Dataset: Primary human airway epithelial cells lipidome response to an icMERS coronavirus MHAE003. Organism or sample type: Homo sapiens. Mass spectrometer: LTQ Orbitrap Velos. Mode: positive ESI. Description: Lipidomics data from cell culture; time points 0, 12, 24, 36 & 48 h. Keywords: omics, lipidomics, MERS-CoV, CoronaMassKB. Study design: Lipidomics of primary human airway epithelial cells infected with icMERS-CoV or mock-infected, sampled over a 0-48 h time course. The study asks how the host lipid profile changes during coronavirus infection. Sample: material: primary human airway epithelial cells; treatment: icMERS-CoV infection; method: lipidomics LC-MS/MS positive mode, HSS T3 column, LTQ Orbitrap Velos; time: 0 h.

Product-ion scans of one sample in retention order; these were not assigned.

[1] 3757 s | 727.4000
710.4564 68
709.3466 87
708.2551 9
670.7603 11
390.3430 8
365.3530 4
364.3555 13
363.3957 10
353.4230 42
352.4268 100
351.4017 100
342.0566 18
341.0418 9
340.1012 30
334.4073 22

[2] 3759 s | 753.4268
735.8206 43
734.8142 15
710.6121 53
709.6115 83
697.6737 6
695.9053 7
693.8284 5
655.8047 11
636.8324 8
629.7175 57
628.8083 100
612.7799 9
608.8851 11
578.7194 6
473.4449 10
415.4151 5
414.4526 11
392.4145 8
391.4089 30
390.3923 34
364.3823 9
362.9064 7

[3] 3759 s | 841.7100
823.9420 14
783.7734 12
782.7711 13
656.8008 15
185.2023 5
184.0831 100

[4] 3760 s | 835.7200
817.8762 8
776.7050 100
652.7767 6
185.0597 11
184.0214 41

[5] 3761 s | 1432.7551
1415.6738 51
1247.4877 100
1229.0083 31
1096.9750 17
1066.9994 72
872.6127 49
819.9073 19

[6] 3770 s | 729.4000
712.6024 13
711.7024 28
710.7023 17
669.6846 4
392.2204 6
391.3195 50
390.3351 100
365.3156 12
364.3262 17
353.3936 13
352.4145 12
351.4186 6
342.0461 4
340.3833 11
339.3156 28

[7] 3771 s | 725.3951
708.5060 40
707.8704 12
351.4141 100
340.0685 23
333.3992 19

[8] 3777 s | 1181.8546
1165.2738 40
1149.3491 35
1103.8959 24
1052.2423 48
1021.0197 77
938.9137 17
927.8683 24
858.9531 28
840.8684 43
822.9584 47
818.9154 51
814.5143 24
813.7701 17
789.8768 24
696.9449 100
678.7900 49
655.8671 11
595.5421 26
568.5900 19
548.7590 12
512.8201 14
309.3646 10

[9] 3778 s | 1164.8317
1147.7190 4
1147.0234 14
1107.6396 11
1004.1255 4
1002.9856 46
1001.9526 6
1001.0037 12
840.7783 10
716.7463 6
678.8330 100
677.6946 8
660.8188 20
657.8839 4
592.4545 4
580.6967 6
562.4456 9
550.4485 4
482.4712 4
285.1191 4

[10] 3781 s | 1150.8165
1133.2274 49
1107.0001 22
1093.8944 24
1090.0480 19
988.8898 79
988.1632 32
912.7744 19
807.7228 21
664.7889 44
662.6959 40
646.8876 67
645.8703 27
644.9137 20
634.5529 100
632.8082 21
598.5696 29
548.4073 68
547.3620 33
536.5717 32
522.2913 21
452.2720 22
338.2491 35

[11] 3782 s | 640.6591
623.6344 6
622.7656 100
604.8230 6
594.7745 6
580.7601 7
566.7352 8
552.7101 8
538.6945 9
524.6690 7
510.6758 5

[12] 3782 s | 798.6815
780.7994 39
739.6598 19
657.6936 100
636.8168 5
618.7461 7
459.5322 15
391.4549 4
309.2802 20
184.0395 32

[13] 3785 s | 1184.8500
1176.8185 14
1176.2045 19
1168.1400 14
1167.2472 52
1127.4064 17
1111.2338 14
1095.4137 33
1030.8311 18
1023.9304 17
1023.0037 100
1012.4132 23
981.8236 12
900.6409 11
794.5712 11
776.8080 15
698.9681 25
697.7923 32
696.9049 18
602.3545 16
564.4415 14
486.3367 14
440.5344 19

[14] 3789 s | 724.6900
707.8448 33
706.7762 100
705.8519 53
689.8561 15
682.7103 6
681.7024 62
679.4989 62
667.8986 5
666.8160 86
665.7728 9
664.6741 9
661.8866 7
626.9072 6
605.7699 6
600.7679 12
538.6408 13
508.6092 5
468.5423 6
425.5009 5
390.4048 16
364.3472 39
361.3927 16

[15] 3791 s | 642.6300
624.6162 100
606.6066 12
596.6246 8
582.6075 6
568.5912 5
526.5474 4
512.5272 5
353.3960 8
341.3593 5
320.3058 5
319.3030 11
318.2990 7
302.2951 12
301.2926 28
300.2896 19
297.3335 7
296.3310 5
284.2837 8
283.2819 20
282.2784 14
265.2710 12
264.2682 10

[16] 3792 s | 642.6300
625.3949 6
624.7322 100
623.9033 35
606.7574 7

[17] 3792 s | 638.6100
621.6599 29
620.7971 100
619.8562 29
610.7427 7
604.8555 11
603.6346 20
602.7108 5
526.5528 14
508.5949 5
412.4844 6
396.3553 9
352.4216 5
341.3542 65
339.3419 9
338.3979 12
337.3949 14
323.3936 6
311.2867 10
300.3310 5
283.2138 18
282.2507 28
281.2725 25

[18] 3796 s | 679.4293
661.7825 7
660.8068 9
624.1807 6
623.4199 100
567.3894 38

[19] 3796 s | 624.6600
607.7027 4
606.7649 100
605.8494 9
588.8079 8
301.3189 4
300.3002 4

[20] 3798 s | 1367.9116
1350.3972 100
1349.5137 22
1340.2419 13
1338.0632 26
1332.4270 23
1280.3186 40
1269.0055 21
1168.3171 13
1030.7441 51
909.1519 14
848.8435 54
820.7939 25
819.5573 29
794.6749 29
765.1168 14
689.7234 13
662.6100 13
660.8501 57
576.9038 29
573.6084 19
548.6816 19
519.2692 14

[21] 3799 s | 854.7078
836.8193 19
795.7206 100
794.7150 13
767.7103 6
713.8632 22
671.6713 4
184.0022 15

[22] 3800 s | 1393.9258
1376.3893 79
1351.5736 17
1296.2012 23
1254.2229 16
1191.0730 48
1190.0010 67
1189.0952 34
1188.4889 21
1112.0408 26
1029.9391 71
1027.9756 72
1027.0861 100
1025.9630 91
1024.9528 24
1007.9288 22
927.5137 17
846.5802 18
823.6334 19
819.1018 30
735.9232 20
681.5941 25
591.4229 34

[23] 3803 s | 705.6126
688.8025 17
687.7919 100
686.9104 27
673.8550 17
669.8906 10
659.7014 4
658.9136 5
649.5416 13
647.8433 11
645.7543 11
631.7892 5
628.6415 6
579.4453 9
564.6976 21
393.3430 12
392.4292 15
366.3426 11
365.4008 6
364.4214 9
185.0292 7
184.0783 52

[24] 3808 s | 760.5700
742.7540 40
619.6938 69
397.4475 19
396.4414 29
395.3845 12
394.3550 23
393.3593 41
392.3806 25
369.3987 5
368.4492 10
367.4014 7
366.3003 29
365.3140 73
364.3089 54
184.7777 4
184.0684 100

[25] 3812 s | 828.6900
810.7855 46
769.7756 6
687.7289 35
686.8712 7
643.8759 20
185.0491 19
184.0275 100

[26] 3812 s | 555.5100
538.5959 23
537.6051 22
536.7267 12
520.6617 8
219.0576 6
217.1595 4
202.0415 7
201.0699 100
173.0643 24
145.0562 5

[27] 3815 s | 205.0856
188.1601 56
187.1999 75
169.1590 12
164.0359 61
163.1757 20
157.1373 7
145.0268 11
135.1359 50
130.0754 11
121.0244 7
119.1196 4
112.1213 8
109.1311 100
93.1040 6
83.0718 8

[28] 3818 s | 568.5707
551.6378 8
550.7288 100
549.7422 8
532.6787 8
328.3934 7
313.0750 63
282.3550 47

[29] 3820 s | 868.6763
850.9769 7
810.8696 4
809.8514 16
808.7871 12
781.7015 10
770.9010 6
683.7225 48
661.7482 6
498.7473 4
497.6983 7
207.9909 5
184.0906 100

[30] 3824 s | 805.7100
787.8817 15
762.6863 8
681.7488 100
680.7913 5
664.8550 5
186.0732 6
185.0064 16
184.0245 65

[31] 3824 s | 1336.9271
1319.5768 96
1318.3196 51
1308.6328 29
1301.4548 30
1277.5870 55
1219.5502 29
1205.1790 64
1178.1234 58
1159.1241 35
1134.9502 50
1134.1064 100
1013.0406 33
842.0392 68
811.9697 43
760.9201 37
757.6878 58
748.4969 33
671.5407 53
634.7560 36
605.9980 84
447.6600 61
309.2993 35

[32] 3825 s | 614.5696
551.5948 20
497.5483 100
496.5442 17
371.3702 4
370.3662 4
292.2999 5
118.1223 8

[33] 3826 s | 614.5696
597.7039 10
596.8889 15
595.8365 8
579.6943 35
551.7579 38
497.6668 100
496.6633 31
341.3908 25
313.3283 16

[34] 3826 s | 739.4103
722.6484 27
721.9808 30
720.7823 10
641.6648 4
618.7884 4
615.8420 4
614.8232 6
608.7891 11
606.7352 6
365.3774 100
347.3671 32
339.9830 20

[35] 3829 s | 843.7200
825.8696 39
658.7423 18
186.0592 9
185.0718 24
184.0932 100

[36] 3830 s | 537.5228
520.0043 100
518.8563 18
509.7752 8
508.7604 6
504.1855 26
501.6734 7
495.5968 6
297.3326 37
282.2153 15
281.2546 94
263.3179 25
257.2955 5
239.2155 9
225.2062 29
183.1885 7
169.1116 13
155.1434 20
141.0847 15
137.1236 5
127.1016 11
123.1355 4

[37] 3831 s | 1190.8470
1173.1431 46
1159.8663 10
1159.0756 14
1147.8243 16
1143.0046 9
1029.0210 100
1028.1879 23
864.7397 10
848.8975 14
824.9635 18
789.1223 12
704.8923 78
703.9784 32
688.7656 12
686.9833 41
686.0373 36
684.8848 28
676.6397 17
614.8083 10
604.6317 21
588.5382 15
421.6972 11

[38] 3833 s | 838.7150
780.6132 52
779.6090 7
656.6213 100
655.6182 25
654.6152 7
207.9977 7
184.0730 42
146.9815 16

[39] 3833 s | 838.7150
821.8961 13
781.4484 4
780.7727 100
779.7987 15

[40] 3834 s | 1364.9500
1347.6816 86
1346.8286 100
1333.1141 32
1322.1683 18
1320.6760 13
1308.9790 14
1307.5271 33
1224.2577 38
1162.2823 22
1160.8646 74
1108.5575 18
975.2183 12
869.8119 20
869.0607 42
800.7808 18
798.7856 21
789.5007 99
762.5134 39
661.6460 18
550.2496 26
513.4950 21
465.1683 21

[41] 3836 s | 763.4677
746.5802 27
745.9644 15
744.9373 8
622.8474 5
621.8575 7
578.6063 12
508.1867 5
507.2244 6
506.2682 5
407.4424 100
322.0248 19
284.1694 6
283.0835 7
185.1048 6
184.0712 30

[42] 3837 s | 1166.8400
1150.3422 19
1148.9067 100
1135.2572 41
1131.2045 25
1118.4933 22
1088.1309 21
1073.2299 22
1037.3987 41
1013.1484 60
998.1267 26
929.1588 28
857.6604 23
830.9722 22
826.2479 28
678.8625 60
662.7971 34
643.1250 47
625.7603 23
591.7832 29
574.6000 27
528.4800 22
429.2999 21

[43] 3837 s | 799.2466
782.8763 12
781.8828 20
741.7319 4
740.7469 15
659.7627 32
658.7616 33
560.6148 8
185.1934 5
184.0814 100

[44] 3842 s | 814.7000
796.7822 24
673.7572 22
629.7091 33
185.0738 5
184.0300 100

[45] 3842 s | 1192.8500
1184.4690 100
1176.4777 40
1161.2531 66
1157.1456 34
1099.4933 34
1081.3231 33
1053.3890 32
1038.0634 49
868.9438 56
868.0865 72
854.9958 32
758.8799 34
703.2418 52
618.7724 39
610.5287 34
590.3813 86
588.4531 55
587.6151 52
566.3426 47
563.5975 46
347.3417 33
341.4210 39

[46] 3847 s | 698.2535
369.1219 18
355.0700 11
313.1138 9
299.0617 56
295.1032 42
281.0512 30
239.0949 65
227.0222 4
225.0430 96
221.0844 100
167.0555 24
149.0449 62

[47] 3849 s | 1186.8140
1025.9615 15
1024.9602 100

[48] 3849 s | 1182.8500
1165.2133 100
1151.2876 18
1147.9379 10
1125.1610 21
1124.3579 16
1091.1951 9
1044.1594 14
1041.0004 11
858.8716 26
728.9088 13
696.6259 16
676.8950 15
629.6152 10
607.3049 20
604.5573 21
601.5862 27
598.5323 9
596.6634 29
580.8843 14
570.5239 9
498.4574 14
441.3578 14

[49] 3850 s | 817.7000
799.8749 29
632.6741 15
186.0699 11
185.0355 27
184.0625 100

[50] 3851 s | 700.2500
371.1197 15
301.0587 24
300.0619 16
299.0616 45
297.1006 23
296.1039 14
295.1028 35
283.0481 15
282.0510 12
281.0512 20
241.0914 19
240.0956 17
239.0946 62
227.0388 29
226.0429 25
225.0428 97
223.0806 31
222.0847 26
221.0842 100
167.0552 28
151.0414 12
149.0448 77

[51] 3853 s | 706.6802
437.2198 5
409.2083 5
345.9148 5
317.6739 5
213.2648 4
185.0773 23
184.0729 100

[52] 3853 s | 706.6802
690.7935 17
689.8647 37
688.8113 27
674.9342 5
672.7544 6
671.6024 8
659.9443 9
651.6550 15
649.7850 100
649.0417 13
648.0109 13
631.7426 65
581.5367 11
580.5062 5
551.6451 5
383.4567 5
185.0435 6
184.0626 32

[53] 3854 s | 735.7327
718.9344 13
717.8330 17
716.9037 10
703.8104 5
700.9684 5
677.8356 5
672.7866 4
648.7410 100
630.7408 53
594.7860 17
185.0618 6
184.0877 52

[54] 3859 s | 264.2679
236.2374 5
228.9798 27
206.1847 13
204.0587 74
193.9080 9
193.0895 11
189.8996 8
178.1723 18
165.1485 7
164.1566 8
149.0899 8
138.1207 8
137.1324 24
135.8503 9
135.1278 18
132.1347 100
121.1582 17
107.1370 5
96.0987 5
95.1289 12

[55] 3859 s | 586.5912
264.9405 11
264.2913 100

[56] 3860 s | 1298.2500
1280.8121 28
1263.5615 51
1242.7144 27
1239.2371 35
1238.1812 18
1236.3206 9
1213.9111 12
1100.1211 34
990.2524 43
937.1173 39
912.0488 37
907.9609 38
807.6953 93
802.9843 100
711.7643 20
695.7542 68
693.9034 46
676.7443 55
634.8696 55

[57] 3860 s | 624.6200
606.7769 100
605.7953 23
588.7896 9
368.4401 7
312.3390 4
300.3545 6

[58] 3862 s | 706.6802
688.7552 31
659.0385 5
648.8066 96
646.5596 4
630.7413 100
580.5150 5
579.6837 7
184.1156 5

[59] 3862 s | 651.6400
634.7012 21
633.7645 100
632.9016 5
631.7502 5
367.3596 4
366.4537 6
343.3716 4
342.3720 9

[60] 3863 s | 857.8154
841.0408 29
839.8992 100
825.9200 8
822.9800 16
821.9830 8
815.8514 12
799.7789 18
798.8864 23
798.0371 10
797.3265 9
795.7712 6
770.7430 5
733.7106 8
716.8409 23
714.7965 7
688.8840 5
684.0945 8
674.8903 5
672.7578 33
601.7002 7
185.0456 12
184.0225 95
